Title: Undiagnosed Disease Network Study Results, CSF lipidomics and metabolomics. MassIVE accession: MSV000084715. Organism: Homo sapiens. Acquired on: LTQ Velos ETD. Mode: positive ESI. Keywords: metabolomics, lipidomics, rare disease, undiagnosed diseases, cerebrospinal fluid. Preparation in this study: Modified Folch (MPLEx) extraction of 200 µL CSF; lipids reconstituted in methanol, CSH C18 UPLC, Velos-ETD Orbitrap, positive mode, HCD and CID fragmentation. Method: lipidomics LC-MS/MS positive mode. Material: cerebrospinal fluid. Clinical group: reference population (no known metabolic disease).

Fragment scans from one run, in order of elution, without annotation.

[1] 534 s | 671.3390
#	peak_mz	Rel. Int.
1	181.0265	220
2	182.0291	45
3	183.0313	25
4	189.0313	31
5	227.0458	22
6	245.0942	73
7	246.0977	36
8	283.1100	96
9	284.1134	61
10	285.1152	29
11	313.1205	208
12	314.1237	211
13	315.1266	87
14	354.1887	21
15	369.1833	511
16	370.1867	776
17	371.1892	438
18	384.2032	34
19	502.1491	39
20	503.1528	21
21	557.2086	74
22	558.2109	383
23	559.2136	450
24	613.2678	59
25	614.2736	611
26	615.2761	999
27	671.3373	531

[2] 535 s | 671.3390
#	peak_mz	Rel. Int.
1	369.1394	24
2	370.1728	42
3	371.2170	26
4	558.2062	29
5	559.2082	45
6	593.3427	38
7	613.2831	66
8	614.3483	543
9	615.2729	999
10	615.9059	35
11	639.3549	21
12	653.4362	43
13	654.5128	21

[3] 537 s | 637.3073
#	peak_mz	Rel. Int.
1	337.0248	69
2	353.1886	108
3	393.0875	163
4	469.1181	45
5	525.1799	392
6	581.2420	999
7	581.3326	22

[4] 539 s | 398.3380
#	peak_mz	Rel. Int.
1	90.0629	45
2	132.1110	999
3	267.2667	51
4	309.3470	205
5	338.2961	563
6	339.3073	224
7	356.3753	101
8	357.1998	97
9	380.3133	220
10	381.2426	152

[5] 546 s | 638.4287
#	peak_mz	Rel. Int.
1	165.0315	155
2	166.0350	25
3	239.0842	22
4	241.0630	67
5	242.0659	25
6	297.1257	89
7	298.1290	63
8	353.1885	599
9	354.1917	751
10	393.0866	47
11	394.0908	39
12	525.1604	27
13	525.2257	82
14	526.1656	89
15	526.2310	192
16	581.2114	28
17	581.2880	165
18	582.2133	192
19	582.2921	999

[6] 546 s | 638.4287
#	peak_mz	Rel. Int.
1	353.1992	38
2	354.1996	46
3	526.2414	30
4	581.3715	165
5	582.3010	999

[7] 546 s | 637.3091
#	peak_mz	Rel. Int.
1	165.0317	78
2	241.0634	50
3	297.1261	84
4	353.1889	934
5	354.1919	87
6	393.0881	64
7	525.1649	117
8	525.2300	178
9	526.2324	25
10	581.2893	999
11	582.2156	44
12	582.2950	161

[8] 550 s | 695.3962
#	peak_mz	Rel. Int.
1	353.1882	43
2	581.2804	146
3	637.3431	999
4	638.3470	25
5	695.3955	497

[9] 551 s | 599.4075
#	peak_mz	Rel. Int.
1	92.0605	21
2	122.8453	23
3	133.0860	34
4	146.9825	52
5	151.0667	24
6	219.1749	932
7	220.1783	999
8	221.1812	371
9	253.1982	23
10	287.9074	24
11	307.1450	24
12	313.1202	27
13	490.7803	23
14	539.3174	48
15	543.1932	57

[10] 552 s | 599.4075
#	peak_mz	Rel. Int.
1	219.1599	884
2	220.1700	999
3	221.1650	377
4	525.1667	53
5	526.2737	79
6	539.2975	65
7	540.3238	24
8	543.2375	49
9	581.3494	289
10	582.3283	493

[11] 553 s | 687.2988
#	peak_mz	Rel. Int.
1	147.1173	21
2	198.9928	216
3	239.0474	28
4	331.0870	263
5	387.1501	706
6	388.1532	33
7	519.1115	157
8	575.1744	815
9	576.1777	58
10	631.2370	999
11	632.2427	79
12	687.3001	224

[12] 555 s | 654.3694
#	peak_mz	Rel. Int.
1	436.1242	24
2	566.2758	32
3	569.1671	39
4	594.3741	50
5	595.3284	25
6	596.4875	63
7	598.2906	61
8	599.3751	23
9	611.1559	29
10	618.3644	26
11	619.4655	38
12	628.8226	24
13	636.4638	127
14	637.4052	999
